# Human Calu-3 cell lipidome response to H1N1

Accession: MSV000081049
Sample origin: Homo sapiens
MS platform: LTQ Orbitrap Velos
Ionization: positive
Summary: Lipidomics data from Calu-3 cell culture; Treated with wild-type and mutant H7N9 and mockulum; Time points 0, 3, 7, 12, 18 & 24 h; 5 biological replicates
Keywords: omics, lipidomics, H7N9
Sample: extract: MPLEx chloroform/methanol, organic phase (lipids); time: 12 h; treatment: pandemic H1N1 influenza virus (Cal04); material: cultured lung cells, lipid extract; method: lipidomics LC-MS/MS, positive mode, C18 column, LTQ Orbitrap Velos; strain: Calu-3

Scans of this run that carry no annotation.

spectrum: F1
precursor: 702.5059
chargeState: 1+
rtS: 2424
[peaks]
Mz 183.9588 Int 1000
Mz 485.2265 Int 182
Mz 684.7632 Int 179
Mz 185.0737 Int 146
Mz 605.5435 Int 125
Mz 685.9805 Int 117
Mz 525.4531 Int 105
Mz 644.5848 Int 77
Mz 484.4222 Int 64
Mz 676.6083 Int 57
Mz 668.0598 Int 56
Mz 641.9642 Int 55
Mz 609.3310 Int 53
Mz 643.6508 Int 51
//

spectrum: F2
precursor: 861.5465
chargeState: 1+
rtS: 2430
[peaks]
Mz 505.3257 Int 1000
Mz 639.5996 Int 990
Mz 723.6241 Int 883
Mz 577.2000 Int 815
Mz 843.5298 Int 642
Mz 803.5518 Int 554
Mz 767.4286 Int 438
Mz 495.4032 Int 437
Mz 759.2964 Int 415
Mz 839.3131 Int 414
Mz 855.9838 Int 402
Mz 842.9124 Int 396
Mz 591.7152 Int 395
Mz 695.4170 Int 313
//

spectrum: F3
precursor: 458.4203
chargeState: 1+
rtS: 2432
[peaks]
Mz 325.2963 Int 1000
Mz 174.0633 Int 524
Mz 440.4346 Int 124
Mz 156.1890 Int 63
//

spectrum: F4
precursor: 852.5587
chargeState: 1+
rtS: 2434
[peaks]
Mz 834.5283 Int 1000
Mz 754.6243 Int 920
Mz 758.3840 Int 373
Mz 192.9979 Int 250
Mz 608.9694 Int 228
Mz 399.3768 Int 212
Mz 657.7347 Int 203
Mz 431.9310 Int 179
Mz 836.4376 Int 179
Mz 486.7721 Int 179
Mz 558.9225 Int 176
Mz 817.1825 Int 163
Mz 198.7774 Int 140
Mz 589.5029 Int 81
//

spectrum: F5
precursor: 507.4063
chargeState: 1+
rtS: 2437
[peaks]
Mz 451.2998 Int 1000
Mz 489.5494 Int 262
Mz 409.4493 Int 180
Mz 452.4671 Int 147
Mz 229.1794 Int 120
Mz 395.3170 Int 113
Mz 341.0421 Int 104
Mz 355.2650 Int 97
Mz 447.2019 Int 95
Mz 410.2198 Int 85
Mz 419.4234 Int 82
Mz 425.3629 Int 78
Mz 239.1870 Int 69
Mz 497.9987 Int 68
//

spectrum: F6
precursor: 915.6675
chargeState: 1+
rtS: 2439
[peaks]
Mz 655.5854 Int 1000
Mz 898.3416 Int 875
Mz 770.3956 Int 850
Mz 869.7052 Int 707
Mz 708.3167 Int 590
Mz 761.1781 Int 525
Mz 785.6053 Int 458
Mz 853.7920 Int 439
Mz 827.7876 Int 436
Mz 673.7706 Int 425
Mz 678.7354 Int 420
Mz 509.0854 Int 373
Mz 273.0252 Int 349
Mz 666.4287 Int 321
//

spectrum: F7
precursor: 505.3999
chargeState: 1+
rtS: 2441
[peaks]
Mz 487.3275 Int 1000
Mz 488.5892 Int 364
Mz 470.4384 Int 360
Mz 459.3660 Int 305
Mz 384.6504 Int 207
Mz 335.2921 Int 192
Mz 391.1960 Int 181
Mz 298.3097 Int 156
Mz 325.2529 Int 107
Mz 193.1378 Int 104
Mz 310.1167 Int 92
Mz 138.0582 Int 68
Mz 461.2850 Int 67
Mz 162.1040 Int 66
//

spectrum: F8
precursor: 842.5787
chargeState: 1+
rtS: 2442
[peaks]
Mz 264.2538 Int 1000
Mz 725.4438 Int 705
Mz 783.9363 Int 697
Mz 461.1790 Int 695
Mz 262.2509 Int 653
Mz 489.4976 Int 597
Mz 500.3660 Int 595
Mz 825.2598 Int 518
Mz 488.4934 Int 508
Mz 600.5594 Int 501
Mz 740.4004 Int 434
Mz 653.3379 Int 398
Mz 415.3093 Int 362
Mz 824.5372 Int 360
//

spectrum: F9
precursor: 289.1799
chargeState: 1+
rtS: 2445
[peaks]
Mz 271.2723 Int 1000
Mz 245.1882 Int 490
Mz 253.1270 Int 485
Mz 261.2742 Int 328
Mz 177.7908 Int 260
Mz 204.8352 Int 240
Mz 279.8315 Int 238
Mz 219.0772 Int 209
Mz 173.1685 Int 201
Mz 150.9776 Int 173
Mz 106.1228 Int 155
Mz 243.3017 Int 140
Mz 272.1121 Int 137
Mz 231.2328 Int 120
//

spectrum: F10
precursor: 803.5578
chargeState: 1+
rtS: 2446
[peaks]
Mz 786.6018 Int 1000
Mz 785.6198 Int 865
Mz 219.1743 Int 821
Mz 220.1087 Int 792
Mz 184.0855 Int 392
Mz 730.5697 Int 190
Mz 221.1564 Int 182
Mz 729.6401 Int 114
Mz 203.0912 Int 105
Mz 560.6832 Int 62
Mz 787.5220 Int 61
Mz 562.4537 Int 59
Mz 482.3733 Int 59
Mz 204.1372 Int 49
//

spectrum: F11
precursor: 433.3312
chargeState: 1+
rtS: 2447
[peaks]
Mz 320.9027 Int 1000
Mz 275.0595 Int 940
Mz 322.9164 Int 922
Mz 289.1204 Int 669
Mz 141.1644 Int 369
Mz 148.9590 Int 365
Mz 127.0735 Int 229
Mz 318.9404 Int 159
Mz 307.1549 Int 136
Mz 210.9132 Int 118
Mz 293.2215 Int 104
Mz 321.9351 Int 93
Mz 85.1195 Int 91
Mz 99.1115 Int 81
//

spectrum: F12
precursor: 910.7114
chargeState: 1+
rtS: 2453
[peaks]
Mz 651.5220 Int 1000
Mz 649.5540 Int 658
Mz 650.5485 Int 311
Mz 693.4260 Int 235
Mz 893.5522 Int 151
Mz 283.0086 Int 136
Mz 791.5195 Int 116
Mz 285.0597 Int 115
Mz 666.4509 Int 103
Mz 866.8544 Int 96
Mz 629.5697 Int 72
Mz 761.5800 Int 68
Mz 669.2847 Int 64
Mz 812.8744 Int 60
//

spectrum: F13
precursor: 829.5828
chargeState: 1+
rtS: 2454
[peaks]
Mz 184.0729 Int 1000
Mz 219.1740 Int 409
Mz 185.0766 Int 100
//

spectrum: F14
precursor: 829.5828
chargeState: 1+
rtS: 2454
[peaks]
Mz 829.5834 Int 1000
Mz 811.7826 Int 175
Mz 244.9923 Int 135
Mz 769.5244 Int 109
Mz 461.2471 Int 99
Mz 623.9429 Int 98
Mz 807.3595 Int 83
Mz 236.7638 Int 80
Mz 649.1420 Int 74
Mz 825.2983 Int 72
Mz 647.0309 Int 66
Mz 611.3060 Int 54
Mz 463.2792 Int 52
Mz 800.4498 Int 52
//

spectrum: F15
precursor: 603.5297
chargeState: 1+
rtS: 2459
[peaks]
Mz 265.2357 Int 1000
Mz 321.2646 Int 603
Mz 529.5600 Int 409
Mz 319.2885 Int 362
Mz 322.3044 Int 345
Mz 266.2233 Int 341
Mz 263.2857 Int 273
Mz 264.2158 Int 272
Mz 247.2613 Int 245
Mz 267.2718 Int 205
Mz 249.2089 Int 180
Mz 163.1636 Int 120
Mz 135.0999 Int 116
Mz 165.0901 Int 115
//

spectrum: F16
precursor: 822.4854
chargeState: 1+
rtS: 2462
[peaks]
Mz 604.3315 Int 1000
Mz 459.1853 Int 263
Mz 763.6926 Int 205
Mz 483.2910 Int 153
Mz 484.2880 Int 152
Mz 386.1240 Int 149
Mz 460.2918 Int 129
Mz 518.3257 Int 118
Mz 804.5022 Int 115
Mz 183.9961 Int 52
Mz 368.2484 Int 49
Mz 639.5781 Int 48
Mz 724.6664 Int 42
//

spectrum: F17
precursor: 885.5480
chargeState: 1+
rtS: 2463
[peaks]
Mz 283.0185 Int 1000
Mz 184.0733 Int 447
Mz 284.0205 Int 258
Mz 285.0222 Int 221
Mz 625.5165 Int 211
Mz 603.5258 Int 195
Mz 339.2873 Int 153
Mz 269.2251 Int 82
Mz 586.7363 Int 73
Mz 343.2665 Int 73
Mz 153.1523 Int 70
Mz 183.8725 Int 64
Mz 767.7481 Int 62
Mz 358.1812 Int 61
//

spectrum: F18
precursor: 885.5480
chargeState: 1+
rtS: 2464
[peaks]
Mz 625.5720 Int 1000
Mz 283.0153 Int 337
Mz 624.6548 Int 130
Mz 285.1177 Int 116
Mz 603.6932 Int 113
Mz 603.0492 Int 87
Mz 867.6313 Int 87
Mz 602.1927 Int 83
Mz 284.0109 Int 66
Mz 667.4131 Int 47
Mz 623.6283 Int 45
//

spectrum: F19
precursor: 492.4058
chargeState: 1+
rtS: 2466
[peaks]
Mz 264.3148 Int 1000
Mz 236.1834 Int 865
Mz 282.2597 Int 41
//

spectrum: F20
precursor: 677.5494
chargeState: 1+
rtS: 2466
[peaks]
Mz 184.0731 Int 1000
Mz 185.0767 Int 279
Mz 186.0774 Int 112
//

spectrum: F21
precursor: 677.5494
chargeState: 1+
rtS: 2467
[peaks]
Mz 184.0240 Int 1000
Mz 185.0286 Int 290
Mz 659.6610 Int 191
Mz 186.0759 Int 107
Mz 661.5710 Int 44
//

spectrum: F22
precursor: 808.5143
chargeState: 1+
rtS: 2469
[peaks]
Mz 590.3696 Int 1000
Mz 589.3798 Int 779
Mz 371.1735 Int 398
Mz 370.1592 Int 371
Mz 588.3911 Int 199
Mz 372.1660 Int 189
Mz 241.0710 Int 63
Mz 242.0984 Int 45
//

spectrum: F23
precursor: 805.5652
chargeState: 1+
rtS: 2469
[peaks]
Mz 370.1736 Int 1000
Mz 152.0065 Int 628
Mz 219.1740 Int 557
Mz 241.1559 Int 433
Mz 588.3403 Int 351
//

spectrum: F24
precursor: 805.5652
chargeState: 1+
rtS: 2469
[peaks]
Mz 588.3811 Int 1000
Mz 370.1775 Int 535
Mz 241.0809 Int 81
//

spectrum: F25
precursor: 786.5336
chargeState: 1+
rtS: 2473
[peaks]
Mz 727.4641 Int 1000
Mz 503.2131 Int 502
Mz 184.0848 Int 408
Mz 768.8083 Int 331
Mz 732.8190 Int 293
Mz 645.5443 Int 278
Mz 614.8061 Int 270
Mz 567.2684 Int 267
Mz 655.4562 Int 181
Mz 569.5510 Int 162
Mz 743.4470 Int 148
Mz 558.4231 Int 121
Mz 729.4720 Int 89
Mz 568.7350 Int 84
//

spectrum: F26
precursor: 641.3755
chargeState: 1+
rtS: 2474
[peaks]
Mz 195.0062 Int 1000
Mz 623.3929 Int 909
Mz 609.5603 Int 305
Mz 583.7712 Int 297
Mz 485.7108 Int 186
Mz 624.6030 Int 166
Mz 620.4948 Int 163
Mz 496.3905 Int 161
Mz 606.7131 Int 156
Mz 297.1093 Int 144
Mz 567.8626 Int 134
Mz 469.3197 Int 133
Mz 587.7101 Int 122
Mz 555.4412 Int 119
//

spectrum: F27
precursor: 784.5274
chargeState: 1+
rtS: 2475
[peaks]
Mz 437.3910 Int 1000
Mz 725.4379 Int 627
Mz 766.6176 Int 587
Mz 566.3103 Int 573
Mz 769.7175 Int 567
Mz 728.5563 Int 500
Mz 436.3515 Int 481
Mz 184.0602 Int 474
Mz 599.7697 Int 376
Mz 346.1969 Int 335
Mz 510.3643 Int 243
Mz 459.3062 Int 151
Mz 724.4935 Int 130
Mz 446.2376 Int 125
//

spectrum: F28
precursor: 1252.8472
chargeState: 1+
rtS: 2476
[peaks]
Mz 1252.8397 Int 1000
Mz 943.1255 Int 240
Mz 1113.2413 Int 176
Mz 609.1088 Int 146
Mz 600.6259 Int 143
Mz 1006.8097 Int 128
Mz 675.0349 Int 103
Mz 1124.7799 Int 93
Mz 653.4106 Int 84
Mz 741.2592 Int 75
Mz 1090.7808 Int 74
Mz 985.4424 Int 71
Mz 998.0238 Int 70
Mz 1093.7772 Int 68
//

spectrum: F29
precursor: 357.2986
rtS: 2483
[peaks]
Mz 115.0390 Int 1000
Mz 348.2430 Int 361
Mz 348.7449 Int 111
Mz 133.0496 Int 108
Mz 287.0081 Int 100
Mz 319.7459 Int 62
Mz 169.8526 Int 56
Mz 184.0722 Int 55
Mz 284.1205 Int 53
Mz 106.8815 Int 50
Mz 260.7901 Int 48
Mz 339.2562 Int 45
Mz 287.7520 Int 44
Mz 98.0612 Int 44
//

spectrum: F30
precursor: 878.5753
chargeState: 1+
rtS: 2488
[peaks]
Mz 286.9634 Int 1000
Mz 819.7649 Int 748
Mz 860.5483 Int 388
Mz 791.6016 Int 363
Mz 814.2203 Int 183
Mz 461.0978 Int 181
Mz 842.5396 Int 178
Mz 792.6412 Int 162
Mz 731.5325 Int 140
Mz 837.4735 Int 136
Mz 706.4989 Int 132
Mz 773.0397 Int 123
Mz 660.3977 Int 116
Mz 780.6510 Int 116
//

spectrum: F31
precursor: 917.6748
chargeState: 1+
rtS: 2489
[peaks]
Mz 470.3481 Int 1000
Mz 471.3578 Int 866
Mz 881.5309 Int 648
Mz 469.3419 Int 526
Mz 899.4137 Int 352
Mz 675.4454 Int 176
Mz 832.6155 Int 165
Mz 857.5597 Int 158
Mz 900.6006 Int 155
Mz 657.5503 Int 152
Mz 637.3640 Int 141
Mz 830.6770 Int 139
Mz 755.5166 Int 115
Mz 625.5428 Int 107
//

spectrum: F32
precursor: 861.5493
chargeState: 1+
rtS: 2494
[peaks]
Mz 505.1653 Int 1000
Mz 523.1785 Int 374
Mz 776.6693 Int 328
Mz 844.6644 Int 226
Mz 843.5140 Int 225
Mz 800.3888 Int 220
Mz 802.5568 Int 189
Mz 803.3430 Int 120
Mz 805.6128 Int 114
Mz 475.4154 Int 114
Mz 676.8005 Int 103
Mz 699.6190 Int 95
Mz 531.5740 Int 91
Mz 313.2599 Int 89
//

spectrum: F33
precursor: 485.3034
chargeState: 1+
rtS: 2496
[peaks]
Mz 426.4444 Int 1000
Mz 465.3051 Int 901
Mz 467.4024 Int 810
Mz 476.2104 Int 648
Mz 219.0163 Int 631
Mz 466.4001 Int 609
Mz 463.9614 Int 582
Mz 365.4472 Int 522
Mz 329.7097 Int 508
Mz 285.3463 Int 478
Mz 469.2120 Int 469
Mz 331.2642 Int 468
Mz 385.3212 Int 415
Mz 293.2025 Int 362
//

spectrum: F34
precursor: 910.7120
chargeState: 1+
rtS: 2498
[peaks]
Mz 649.7488 Int 1000
Mz 650.6660 Int 674
Mz 283.0406 Int 635
Mz 892.6760 Int 434
Mz 697.6498 Int 429
Mz 648.5979 Int 411
Mz 825.7416 Int 401
Mz 851.7983 Int 355
Mz 810.4857 Int 297
Mz 369.3116 Int 297
Mz 711.6155 Int 252
Mz 626.3324 Int 243
Mz 848.4767 Int 218
Mz 638.3234 Int 204
//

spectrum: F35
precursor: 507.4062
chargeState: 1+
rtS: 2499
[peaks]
Mz 489.4026 Int 1000
Mz 409.4321 Int 219
Mz 447.3661 Int 195
Mz 448.5094 Int 144
Mz 395.0807 Int 121
Mz 241.0999 Int 102
Mz 479.2168 Int 101
Mz 253.0541 Int 91
Mz 485.4515 Int 90
Mz 434.3477 Int 87
Mz 414.9820 Int 86
Mz 422.3581 Int 86
Mz 433.4656 Int 84
Mz 281.1342 Int 82
//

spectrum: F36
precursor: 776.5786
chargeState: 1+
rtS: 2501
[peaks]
Mz 522.4081 Int 1000
Mz 183.9539 Int 446
Mz 504.3508 Int 311
Mz 717.4546 Int 219
Mz 758.6550 Int 197
Mz 759.4373 Int 101
Mz 591.8181 Int 93
Mz 774.2780 Int 48
Mz 719.2780 Int 47
Mz 590.6639 Int 46
Mz 523.1858 Int 45
Mz 624.4719 Int 44
Mz 733.8744 Int 41
Mz 416.4897 Int 41
//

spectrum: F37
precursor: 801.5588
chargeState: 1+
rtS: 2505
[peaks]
Mz 219.1180 Int 1000
Mz 785.5779 Int 807
Mz 784.7964 Int 664
Mz 184.0771 Int 574
Mz 220.1344 Int 572
Mz 221.9656 Int 213
Mz 701.5345 Int 122
Mz 617.6147 Int 109
Mz 203.1373 Int 89
Mz 783.9832 Int 75
Mz 672.9581 Int 68
Mz 743.5031 Int 62
Mz 728.7435 Int 61
Mz 560.3524 Int 58
//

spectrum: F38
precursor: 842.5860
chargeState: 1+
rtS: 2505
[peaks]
Mz 262.2525 Int 1000
Mz 184.0729 Int 433
Mz 250.2523 Int 108
Mz 280.2626 Int 102
Mz 518.4925 Int 87
Mz 500.4815 Int 48
//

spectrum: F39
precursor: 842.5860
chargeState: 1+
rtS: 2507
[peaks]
Mz 518.5297 Int 1000
Mz 500.4552 Int 908
Mz 680.4806 Int 561
Mz 262.2503 Int 339
Mz 502.5577 Int 203
Mz 487.2267 Int 175
Mz 757.5890 Int 87
Mz 463.4204 Int 83
Mz 821.2595 Int 81
Mz 785.5226 Int 77
Mz 538.3748 Int 72
Mz 783.7292 Int 64
Mz 755.6482 Int 52
Mz 681.4211 Int 49
//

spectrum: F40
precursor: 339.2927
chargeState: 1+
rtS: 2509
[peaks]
Mz 265.2616 Int 1000
Mz 247.2253 Int 929
Mz 321.3057 Int 456
Mz 121.0322 Int 328
Mz 95.0738 Int 303
Mz 263.1342 Int 202
Mz 135.1334 Int 201
Mz 111.1526 Int 182
Mz 97.1288 Int 163
Mz 209.1434 Int 151
Mz 81.0879 Int 145
Mz 195.1808 Int 131
Mz 123.1168 Int 125
Mz 163.1234 Int 122
//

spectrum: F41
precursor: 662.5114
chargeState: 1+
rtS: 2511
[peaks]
Mz 183.9755 Int 1000
//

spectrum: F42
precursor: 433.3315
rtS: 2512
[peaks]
Mz 323.0688 Int 1000
Mz 416.1917 Int 873
Mz 415.2793 Int 453
Mz 335.2840 Int 331
Mz 208.9182 Int 176
Mz 361.9893 Int 166
Mz 320.9455 Int 151
Mz 123.0426 Int 128
Mz 274.9122 Int 97
//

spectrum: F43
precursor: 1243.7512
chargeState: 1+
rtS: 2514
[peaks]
Mz 1243.7394 Int 1000
Mz 1201.5225 Int 393
Mz 697.5744 Int 374
Mz 1225.9865 Int 367
Mz 986.3149 Int 302
Mz 1065.5999 Int 228
Mz 884.7523 Int 192
Mz 907.6926 Int 187
Mz 623.1406 Int 175
Mz 731.6395 Int 160
Mz 1238.5542 Int 160
Mz 820.6233 Int 158
Mz 1222.0670 Int 157
Mz 1095.8644 Int 156
//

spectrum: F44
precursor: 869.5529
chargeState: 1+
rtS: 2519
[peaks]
Mz 609.6484 Int 1000
Mz 539.5395 Int 687
Mz 283.0189 Int 453
Mz 631.3153 Int 450
Mz 691.9561 Int 361
Mz 513.2823 Int 334
Mz 417.1233 Int 329
Mz 293.2515 Int 327
Mz 867.2378 Int 320
Mz 604.7415 Int 299
Mz 588.3115 Int 298
Mz 858.8394 Int 291
Mz 287.0968 Int 287
Mz 811.5549 Int 286
//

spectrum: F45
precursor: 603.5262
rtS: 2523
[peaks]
Mz 346.3643 Int 1000
Mz 347.2830 Int 645
Mz 340.3584 Int 438
Mz 341.3323 Int 394
Mz 319.3607 Int 387
Mz 263.2983 Int 306
Mz 529.6464 Int 292
Mz 345.3986 Int 242
Mz 265.2809 Int 192
Mz 290.2726 Int 167
Mz 289.2389 Int 157
Mz 339.3294 Int 153
Mz 272.2289 Int 140
Mz 191.0697 Int 139
//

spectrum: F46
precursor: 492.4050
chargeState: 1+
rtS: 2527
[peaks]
Mz 475.4761 Int 1000
Mz 476.3008 Int 419
Mz 405.2778 Int 385
Mz 135.0301 Int 385
Mz 365.9570 Int 343
Mz 448.4060 Int 298
Mz 271.2637 Int 297
Mz 351.1910 Int 227
Mz 450.3170 Int 181
Mz 474.7065 Int 143
Mz 452.1719 Int 134
Mz 124.8996 Int 109
Mz 457.4815 Int 77
Mz 177.1162 Int 50
//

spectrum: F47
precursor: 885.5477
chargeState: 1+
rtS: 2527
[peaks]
Mz 283.0186 Int 1000
Mz 184.0729 Int 500
Mz 284.0219 Int 327
Mz 285.0225 Int 179
Mz 603.5264 Int 154
Mz 625.5107 Int 116
Mz 602.5192 Int 57
//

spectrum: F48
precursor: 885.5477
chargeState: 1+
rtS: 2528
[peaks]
Mz 625.5778 Int 1000
Mz 282.9760 Int 687
Mz 624.7415 Int 432
Mz 603.6127 Int 302
Mz 284.9678 Int 237
Mz 284.0471 Int 191
Mz 602.6482 Int 105
Mz 867.4519 Int 104
Mz 601.6416 Int 103
Mz 642.5947 Int 84
Mz 643.5554 Int 65
Mz 623.7299 Int 61
Mz 641.6950 Int 51
//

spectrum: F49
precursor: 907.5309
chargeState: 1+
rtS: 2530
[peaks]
Mz 647.5270 Int 1000
Mz 282.9454 Int 229
Mz 625.5161 Int 106
Mz 665.5416 Int 57
Mz 286.9898 Int 45
//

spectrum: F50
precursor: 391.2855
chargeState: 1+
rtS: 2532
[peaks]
Mz 149.0594 Int 1000
Mz 279.1515 Int 902
Mz 167.0555 Int 513
Mz 261.1916 Int 247
Mz 373.1976 Int 221
Mz 374.1716 Int 166
Mz 203.2143 Int 138
Mz 335.2307 Int 116
Mz 330.1961 Int 113
Mz 372.3432 Int 98
Mz 359.2841 Int 97
Mz 135.1132 Int 88
Mz 241.1811 Int 80
Mz 325.7132 Int 73
//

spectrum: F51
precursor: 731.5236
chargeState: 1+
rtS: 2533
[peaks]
Mz 184.0729 Int 1000
Mz 185.0764 Int 204
Mz 339.2888 Int 130
Mz 186.0775 Int 105
Mz 155.0100 Int 71
Mz 619.2531 Int 68
//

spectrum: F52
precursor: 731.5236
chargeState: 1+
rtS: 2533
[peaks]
Mz 339.2273 Int 1000
Mz 713.5505 Int 565
Mz 183.9903 Int 420
Mz 675.2628 Int 204
Mz 393.3833 Int 133
Mz 313.2911 Int 113
Mz 185.0341 Int 57
Mz 714.5858 Int 55
//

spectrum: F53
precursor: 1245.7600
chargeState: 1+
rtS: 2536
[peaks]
Mz 973.6376 Int 1000
Mz 999.5120 Int 735
Mz 1229.2788 Int 713
Mz 797.2504 Int 669
Mz 1209.4000 Int 546
Mz 1213.0713 Int 504
Mz 1172.4340 Int 491
Mz 885.7039 Int 448
Mz 1157.7435 Int 401
Mz 1173.3795 Int 393
Mz 915.5494 Int 376
Mz 1202.6840 Int 357
Mz 1227.8771 Int 351
Mz 603.1002 Int 336
//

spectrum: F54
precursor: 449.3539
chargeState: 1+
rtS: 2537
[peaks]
Mz 291.2364 Int 1000
Mz 141.1416 Int 687
Mz 290.1646 Int 667
Mz 142.1183 Int 586
Mz 289.3490 Int 478
Mz 309.2633 Int 237
Mz 308.1948 Int 160
Mz 143.1514 Int 81
Mz 431.4736 Int 63
//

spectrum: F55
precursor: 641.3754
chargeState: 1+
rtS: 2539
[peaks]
Mz 623.5268 Int 1000
Mz 517.5401 Int 384
Mz 632.7345 Int 329
Mz 624.4785 Int 324
Mz 365.3124 Int 244
Mz 609.5334 Int 244
Mz 469.4838 Int 191
Mz 295.2242 Int 187
Mz 495.4044 Int 177
Mz 386.0811 Int 158
Mz 283.3468 Int 150
Mz 612.1115 Int 147
Mz 568.3990 Int 137
Mz 539.8502 Int 113
//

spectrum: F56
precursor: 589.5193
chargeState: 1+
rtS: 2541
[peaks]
Mz 589.5236 Int 1000
Mz 251.2323 Int 155
Mz 265.2367 Int 141
Mz 321.3124 Int 63
Mz 307.3376 Int 43
Mz 515.6163 Int 40
Mz 149.1394 Int 35
Mz 533.5530 Int 33
Mz 247.2490 Int 31
Mz 252.3131 Int 28
Mz 135.0473 Int 23
Mz 571.5025 Int 21
Mz 516.6210 Int 21
Mz 319.2234 Int 18
//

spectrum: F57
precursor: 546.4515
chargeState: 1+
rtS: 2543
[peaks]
Mz 529.4741 Int 1000
Mz 528.3972 Int 614
Mz 346.2324 Int 281
Mz 345.1550 Int 210
Mz 481.2697 Int 104
Mz 430.2450 Int 89
Mz 406.1495 Int 83
Mz 487.4646 Int 81
Mz 223.2520 Int 78
Mz 544.5179 Int 75
Mz 509.8778 Int 64
Mz 324.0953 Int 58
Mz 485.1958 Int 50
Mz 471.3276 Int 49
//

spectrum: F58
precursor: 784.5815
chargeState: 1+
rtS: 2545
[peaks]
Mz 184.1042 Int 1000
Mz 725.5883 Int 705
Mz 643.5385 Int 618
Mz 741.7958 Int 507
Mz 766.8066 Int 485
Mz 445.3754 Int 274
Mz 527.0452 Int 261
Mz 528.0479 Int 224
Mz 629.7703 Int 197
Mz 699.5986 Int 187
Mz 599.5333 Int 183
Mz 711.4729 Int 163
Mz 442.3330 Int 140
Mz 219.0807 Int 134
//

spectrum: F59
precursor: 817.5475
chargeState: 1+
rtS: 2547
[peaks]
Mz 184.0732 Int 1000
Mz 283.0185 Int 612
Mz 219.1738 Int 192
Mz 185.0773 Int 137
Mz 535.5073 Int 128
Mz 198.9739 Int 117
Mz 447.3409 Int 49
//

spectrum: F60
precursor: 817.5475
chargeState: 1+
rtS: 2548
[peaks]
Mz 743.3461 Int 1000
Mz 799.4750 Int 721
Mz 283.0437 Int 624
Mz 371.2060 Int 608
Mz 564.4873 Int 573
Mz 637.6035 Int 483
Mz 199.0093 Int 442
Mz 561.3030 Int 420
Mz 557.5862 Int 384
Mz 519.3119 Int 353
Mz 463.3696 Int 324
Mz 549.2573 Int 315
Mz 537.1801 Int 312
Mz 489.0864 Int 310
//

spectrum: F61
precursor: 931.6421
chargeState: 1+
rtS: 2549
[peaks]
Mz 286.9901 Int 1000
Mz 671.4443 Int 673
Mz 287.9932 Int 174
Mz 288.9940 Int 74
Mz 305.0008 Int 62
Mz 391.1607 Int 58
Mz 285.8761 Int 51
Mz 912.5768 Int 50
Mz 106.0583 Int 45
Mz 349.1226 Int 45
Mz 208.8210 Int 45
Mz 114.0891 Int 44
Mz 715.7631 Int 42
//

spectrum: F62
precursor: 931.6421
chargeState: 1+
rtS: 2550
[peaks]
Mz 671.4383 Int 1000
Mz 286.9058 Int 467
Mz 913.4373 Int 255
Mz 667.6058 Int 139
Mz 288.2265 Int 123
Mz 689.3691 Int 113
Mz 649.5339 Int 99
Mz 871.5315 Int 90
Mz 872.6553 Int 87
Mz 634.3715 Int 74
Mz 887.2570 Int 73
Mz 672.2177 Int 62
Mz 914.5908 Int 62
Mz 780.4033 Int 60
//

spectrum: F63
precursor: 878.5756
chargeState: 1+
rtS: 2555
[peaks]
Mz 793.5052 Int 1000
Mz 819.7155 Int 747
Mz 860.7904 Int 487
Mz 791.6506 Int 440
Mz 861.8119 Int 381
Mz 835.5569 Int 315
Mz 823.5209 Int 314
Mz 287.0727 Int 296
Mz 820.7024 Int 276
Mz 585.4493 Int 246
Mz 494.4431 Int 232
Mz 796.5630 Int 228
Mz 845.0391 Int 192
Mz 679.5439 Int 185
//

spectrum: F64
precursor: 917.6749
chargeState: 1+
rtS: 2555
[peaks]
Mz 470.3386 Int 1000
Mz 471.3388 Int 589
Mz 469.3358 Int 508
Mz 611.2576 Int 102
Mz 657.6448 Int 56
Mz 635.5813 Int 45
Mz 899.5793 Int 41
//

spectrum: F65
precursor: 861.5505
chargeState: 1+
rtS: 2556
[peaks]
Mz 843.1373 Int 1000
Mz 844.8995 Int 871
Mz 602.7385 Int 856
Mz 843.9175 Int 751
Mz 806.4403 Int 699
Mz 539.1359 Int 638
Mz 775.6270 Int 555
Mz 777.7411 Int 541
Mz 838.7742 Int 463
Mz 684.8026 Int 421
Mz 505.3136 Int 398
Mz 832.0608 Int 313
Mz 624.9755 Int 300
Mz 560.7280 Int 275
//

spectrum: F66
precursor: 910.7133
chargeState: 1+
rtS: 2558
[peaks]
Mz 650.6613 Int 1000
Mz 283.0136 Int 552
Mz 669.6383 Int 195
Mz 649.6434 Int 190
Mz 892.6809 Int 185
Mz 893.6725 Int 129
Mz 651.6206 Int 121
Mz 771.5696 Int 106
Mz 582.7061 Int 104
Mz 757.3923 Int 94
Mz 184.1727 Int 92
Mz 648.6897 Int 82
Mz 668.5320 Int 79
Mz 718.2906 Int 74
//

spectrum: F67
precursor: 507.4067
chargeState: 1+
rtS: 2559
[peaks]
Mz 489.4824 Int 1000
Mz 251.2038 Int 177
Mz 471.4933 Int 120
Mz 444.9812 Int 68
Mz 197.2229 Int 64
Mz 169.1317 Int 56
Mz 335.1229 Int 53
Mz 447.6911 Int 47
Mz 393.1886 Int 43
//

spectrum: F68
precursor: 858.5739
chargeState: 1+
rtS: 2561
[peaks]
Mz 283.0585 Int 1000
Mz 598.6145 Int 910
Mz 840.6278 Int 539
Mz 184.0061 Int 461
Mz 597.6500 Int 361
Mz 798.6794 Int 260
Mz 576.5070 Int 250
Mz 799.6431 Int 213
Mz 616.5983 Int 206
Mz 284.1693 Int 151
Mz 841.6272 Int 150
Mz 738.5487 Int 124
Mz 595.4089 Int 109
Mz 673.6019 Int 101
//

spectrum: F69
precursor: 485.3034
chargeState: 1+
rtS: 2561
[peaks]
Mz 221.0988 Int 1000
Mz 218.9014 Int 993
Mz 354.1139 Int 979
Mz 310.8883 Int 876
Mz 255.9265 Int 845
Mz 101.0945 Int 755
//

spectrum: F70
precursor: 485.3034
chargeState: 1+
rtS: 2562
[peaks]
Mz 485.3099 Int 1000
Mz 467.4905 Int 113
Mz 359.2563 Int 64
Mz 468.2890 Int 49
Mz 427.3036 Int 42
Mz 441.4840 Int 31
Mz 425.3268 Int 28
Mz 455.0002 Int 27
Mz 379.2890 Int 25
Mz 436.4646 Int 25
Mz 421.2192 Int 23
Mz 475.1772 Int 22
Mz 387.1584 Int 21
Mz 307.3266 Int 20
//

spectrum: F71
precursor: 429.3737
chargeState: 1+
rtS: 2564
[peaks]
Mz 165.0368 Int 1000
Mz 341.1349 Int 427
Mz 411.3993 Int 377
Mz 401.4428 Int 314
Mz 205.0651 Int 265
Mz 318.9900 Int 222
Mz 219.1140 Int 120
Mz 191.2004 Int 113
Mz 175.1814 Int 104
Mz 163.1270 Int 89
Mz 317.1894 Int 81
Mz 384.7195 Int 61
Mz 233.2831 Int 54
Mz 359.3746 Int 45
//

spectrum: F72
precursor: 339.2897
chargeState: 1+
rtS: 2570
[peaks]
Mz 265.2371 Int 1000
Mz 247.2343 Int 457
Mz 135.0365 Int 248
Mz 149.0893 Int 145
Mz 109.1400 Int 128
Mz 151.1060 Int 113
Mz 137.1805 Int 77
Mz 191.2200 Int 65
Mz 81.0259 Int 63
Mz 167.0890 Int 60
Mz 165.1572 Int 56
//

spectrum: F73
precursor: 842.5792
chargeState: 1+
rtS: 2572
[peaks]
Mz 500.5918 Int 1000
Mz 518.5798 Int 704
Mz 262.2482 Int 389
Mz 757.5347 Int 376
Mz 768.5496 Int 188
Mz 502.4770 Int 186
Mz 783.3058 Int 171
Mz 264.2740 Int 152
Mz 586.2538 Int 145
Mz 769.7825 Int 123
Mz 805.8750 Int 122
Mz 823.8778 Int 120
Mz 811.2209 Int 117
Mz 680.8075 Int 114
//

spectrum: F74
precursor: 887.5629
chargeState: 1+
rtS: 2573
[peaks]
Mz 184.0731 Int 1000
Mz 627.5320 Int 534
Mz 185.0766 Int 142
Mz 802.4955 Int 136
Mz 571.5087 Int 87
Mz 283.0183 Int 83
Mz 298.9803 Int 80
Mz 519.4530 Int 72
Mz 345.2795 Int 65
Mz 243.8344 Int 60
Mz 380.1656 Int 55
Mz 743.9410 Int 54
Mz 740.9573 Int 54
Mz 425.1218 Int 53
//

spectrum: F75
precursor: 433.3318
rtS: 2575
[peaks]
Mz 98.9842 Int 1000
Mz 210.9499 Int 333
Mz 208.9528 Int 241
Mz 149.0233 Int 71
Mz 320.9194 Int 63
Mz 322.9167 Int 48
//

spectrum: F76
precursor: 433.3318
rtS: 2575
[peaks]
Mz 322.8432 Int 1000
Mz 320.9648 Int 544
Mz 377.4625 Int 419
Mz 275.1525 Int 391
Mz 401.3040 Int 288
Mz 321.7498 Int 210
Mz 288.8842 Int 187
Mz 127.1339 Int 181
Mz 109.0784 Int 153
Mz 279.1688 Int 93
Mz 211.0505 Int 82
Mz 391.4253 Int 79
//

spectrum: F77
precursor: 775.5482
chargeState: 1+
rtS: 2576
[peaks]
Mz 339.3003 Int 1000
Mz 757.7131 Int 682
Mz 739.5049 Int 290
Mz 630.5031 Int 259
Mz 716.4492 Int 140
Mz 464.1764 Int 139
Mz 183.9875 Int 131
Mz 558.6039 Int 98
Mz 592.8037 Int 79
Mz 473.2547 Int 73
Mz 746.4260 Int 70
Mz 603.8802 Int 44
//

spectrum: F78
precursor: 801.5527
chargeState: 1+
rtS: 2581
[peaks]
Mz 184.0596 Int 1000
Mz 742.5371 Int 715
Mz 305.8780 Int 669
Mz 783.5359 Int 503
Mz 307.0114 Int 429
Mz 445.1631 Int 287
Mz 547.1605 Int 273
Mz 741.7852 Int 253
Mz 219.1556 Int 249
Mz 496.5581 Int 248
Mz 716.6267 Int 220
Mz 792.7231 Int 180
Mz 699.7800 Int 172
Mz 503.4008 Int 167
//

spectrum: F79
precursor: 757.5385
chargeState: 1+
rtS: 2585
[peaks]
Mz 184.0730 Int 1000
Mz 339.2890 Int 462
Mz 185.0766 Int 206
Mz 155.0100 Int 206
Mz 195.0026 Int 177
Mz 186.0773 Int 87
Mz 207.9973 Int 61
Mz 521.2601 Int 49
Mz 265.2522 Int 48
Mz 299.0612 Int 45
Mz 262.0529 Int 41
//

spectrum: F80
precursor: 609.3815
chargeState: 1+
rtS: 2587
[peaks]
Mz 184.0729 Int 1000
Mz 104.1070 Int 441
Mz 185.0763 Int 118
Mz 105.1104 Int 101
Mz 591.4557 Int 45
//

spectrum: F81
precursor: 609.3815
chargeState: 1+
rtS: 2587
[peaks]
Mz 591.4698 Int 1000
Mz 592.3895 Int 134
Mz 184.0860 Int 126
Mz 355.1243 Int 89
Mz 593.6744 Int 80
Mz 549.6107 Int 69
Mz 225.2456 Int 57
//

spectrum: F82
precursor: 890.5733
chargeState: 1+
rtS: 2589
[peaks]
Mz 872.3907 Int 1000
Mz 873.4088 Int 248
Mz 881.4764 Int 226
Mz 831.7986 Int 181
Mz 658.3674 Int 164
Mz 855.1038 Int 148
Mz 717.7345 Int 144
Mz 861.3430 Int 119
Mz 591.4080 Int 118
Mz 287.9101 Int 113
Mz 661.2263 Int 109
Mz 287.1145 Int 108
Mz 844.6031 Int 104
Mz 550.3518 Int 104
//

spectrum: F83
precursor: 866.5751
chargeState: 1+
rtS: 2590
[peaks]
Mz 648.2794 Int 1000
Mz 768.7012 Int 603
Mz 848.6251 Int 403
Mz 830.9897 Int 326
Mz 807.5399 Int 269
Mz 483.2418 Int 247
Mz 810.6039 Int 207
Mz 511.3745 Int 204
Mz 503.1133 Int 186
Mz 430.5149 Int 179
Mz 803.6575 Int 175
Mz 681.4780 Int 167
Mz 617.3757 Int 149
Mz 478.3995 Int 131
//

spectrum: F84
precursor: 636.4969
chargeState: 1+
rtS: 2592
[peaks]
Mz 184.0221 Int 1000
Mz 431.1898 Int 681
Mz 375.1359 Int 271
Mz 367.2267 Int 85
Mz 618.5992 Int 49
Mz 581.2946 Int 42
//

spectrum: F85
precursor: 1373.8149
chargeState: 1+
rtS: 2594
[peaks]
Mz 1355.9988 Int 1000
Mz 1318.4950 Int 373
Mz 1033.7308 Int 314
Mz 1354.8870 Int 301
Mz 1048.0719 Int 259
Mz 926.4694 Int 258
Mz 712.2937 Int 257
Mz 1187.8105 Int 236
Mz 903.6438 Int 231
Mz 1242.8988 Int 218
Mz 588.3864 Int 217
Mz 727.0142 Int 211
Mz 1117.5005 Int 186
Mz 374.7034 Int 180
//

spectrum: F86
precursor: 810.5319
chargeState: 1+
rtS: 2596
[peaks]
Mz 810.5206 Int 1000
Mz 751.5914 Int 250
Mz 792.7520 Int 231
Mz 697.0802 Int 177
Mz 754.5551 Int 149
Mz 753.8362 Int 141
Mz 723.5443 Int 107
Mz 793.6244 Int 89
Mz 795.0051 Int 88
Mz 638.2817 Int 71
Mz 271.7617 Int 69
Mz 540.0361 Int 66
Mz 554.6461 Int 61
Mz 472.5209 Int 59
//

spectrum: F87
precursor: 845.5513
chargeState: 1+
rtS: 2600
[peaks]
Mz 264.2682 Int 1000
Mz 265.2715 Int 621
Mz 184.0729 Int 503
Mz 283.0194 Int 106
Mz 282.2787 Int 101
Mz 252.2674 Int 97
Mz 283.2817 Int 79
Mz 521.5104 Int 76
Mz 505.5172 Int 69
Mz 505.2345 Int 55
Mz 287.2370 Int 53
Mz 253.2718 Int 52
Mz 185.0774 Int 47
Mz 255.2319 Int 44
//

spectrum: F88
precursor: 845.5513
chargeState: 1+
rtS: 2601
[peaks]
Mz 521.6338 Int 1000
Mz 503.6031 Int 867
Mz 520.5724 Int 524
Mz 264.2870 Int 376
Mz 505.6666 Int 247
Mz 801.6890 Int 145
Mz 265.3246 Int 133
Mz 491.7330 Int 104
Mz 504.7073 Int 82
Mz 554.0067 Int 68
Mz 683.7069 Int 62
Mz 708.6632 Int 57
Mz 682.8640 Int 57
Mz 786.2738 Int 54
//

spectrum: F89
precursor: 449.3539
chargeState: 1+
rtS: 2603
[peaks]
Mz 291.1165 Int 1000
Mz 290.1461 Int 971
Mz 141.0362 Int 594
Mz 142.1057 Int 388
Mz 289.1738 Int 337
Mz 309.2211 Int 270
Mz 308.1338 Int 173
Mz 143.1235 Int 138
Mz 99.1055 Int 120
Mz 149.0465 Int 71
Mz 288.3258 Int 71
Mz 100.1224 Int 65
Mz 86.0778 Int 58
//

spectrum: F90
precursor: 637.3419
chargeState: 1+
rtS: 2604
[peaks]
Mz 432.1780 Int 1000
Mz 431.1747 Int 677
Mz 368.2063 Int 301
Mz 367.2032 Int 232
Mz 311.1406 Int 184
Mz 184.0730 Int 173
Mz 312.1438 Int 150
Mz 375.1124 Int 144
Mz 338.1962 Int 124
Mz 376.1162 Int 121
Mz 337.1920 Int 87
Mz 386.2183 Int 86
Mz 281.1297 Int 84
Mz 282.1336 Int 83
//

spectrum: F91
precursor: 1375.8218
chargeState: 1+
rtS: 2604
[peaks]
Mz 1357.8959 Int 1000
Mz 1356.5636 Int 516
Mz 785.9436 Int 483
Mz 1252.4347 Int 475
Mz 1056.0535 Int 466
Mz 1058.2002 Int 414
Mz 1012.0366 Int 411
Mz 1118.4957 Int 358
Mz 1345.1536 Int 353
Mz 1077.3398 Int 330
Mz 673.6252 Int 321
Mz 311.2382 Int 316
Mz 723.3938 Int 259
Mz 1335.2577 Int 233
//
